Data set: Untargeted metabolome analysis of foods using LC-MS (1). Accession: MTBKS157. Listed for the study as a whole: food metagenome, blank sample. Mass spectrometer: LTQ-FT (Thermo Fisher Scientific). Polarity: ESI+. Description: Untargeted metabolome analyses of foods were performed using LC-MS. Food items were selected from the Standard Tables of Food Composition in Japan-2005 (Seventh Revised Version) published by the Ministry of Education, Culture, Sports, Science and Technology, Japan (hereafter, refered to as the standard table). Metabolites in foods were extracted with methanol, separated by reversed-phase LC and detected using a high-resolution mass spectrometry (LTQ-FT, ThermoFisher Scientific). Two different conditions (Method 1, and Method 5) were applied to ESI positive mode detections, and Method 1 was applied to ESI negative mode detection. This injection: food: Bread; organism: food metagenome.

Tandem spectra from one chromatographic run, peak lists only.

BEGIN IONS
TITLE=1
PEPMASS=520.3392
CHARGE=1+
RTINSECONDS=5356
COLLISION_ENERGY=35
184.015 17
502.364 100
END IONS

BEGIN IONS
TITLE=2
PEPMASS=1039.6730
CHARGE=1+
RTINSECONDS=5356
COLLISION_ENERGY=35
502.392 29
503.440 29
504.536 8
520.385 83
521.343 100
522.363 21
534.336 5
535.362 8
536.374 3
623.345 7
624.338 10
625.354 3
981.517 3
END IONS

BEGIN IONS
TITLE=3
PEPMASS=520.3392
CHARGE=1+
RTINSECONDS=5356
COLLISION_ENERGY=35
184.001 15
185.018 4
503.437 100
504.395 21
END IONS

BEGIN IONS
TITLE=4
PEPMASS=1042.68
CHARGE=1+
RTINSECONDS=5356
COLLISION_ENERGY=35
444.093 3
502.318 19
503.512 53
504.552 26
505.453 14
520.335 58
521.330 98
522.369 100
523.449 32
535.398 5
536.448 13
537.220 3
624.333 7
625.337 6
626.273 7
859.473 2
982.636 3
1025.592 3
END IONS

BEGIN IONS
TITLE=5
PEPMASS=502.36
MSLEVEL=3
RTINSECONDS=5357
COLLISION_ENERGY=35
163.054 3
443.284 100
END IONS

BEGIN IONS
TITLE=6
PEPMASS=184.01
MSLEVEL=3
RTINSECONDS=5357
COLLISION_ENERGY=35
59.785 5
85.945 100
124.995 82
END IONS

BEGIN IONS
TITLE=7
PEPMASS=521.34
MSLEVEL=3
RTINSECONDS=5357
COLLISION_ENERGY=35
183.981 16
185.072 5
502.596 13
503.449 100
END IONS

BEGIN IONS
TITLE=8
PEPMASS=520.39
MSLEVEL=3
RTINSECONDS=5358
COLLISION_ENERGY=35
184.059 17
502.466 100
END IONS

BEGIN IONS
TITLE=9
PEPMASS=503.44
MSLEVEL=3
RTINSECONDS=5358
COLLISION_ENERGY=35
180.955 3
264.258 3
291.353 2
444.229 100
445.336 50
END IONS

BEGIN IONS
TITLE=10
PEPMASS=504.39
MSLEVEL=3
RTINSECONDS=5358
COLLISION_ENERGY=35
264.276 3
321.347 3
444.315 22
445.304 100
END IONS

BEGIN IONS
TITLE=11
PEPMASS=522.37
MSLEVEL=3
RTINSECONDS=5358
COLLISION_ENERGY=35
184.046 28
184.998 5
186.226 11
226.619 11
382.065 9
504.406 100
END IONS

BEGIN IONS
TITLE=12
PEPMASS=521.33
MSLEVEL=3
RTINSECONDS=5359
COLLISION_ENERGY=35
183.881 10
184.867 7
503.408 100
END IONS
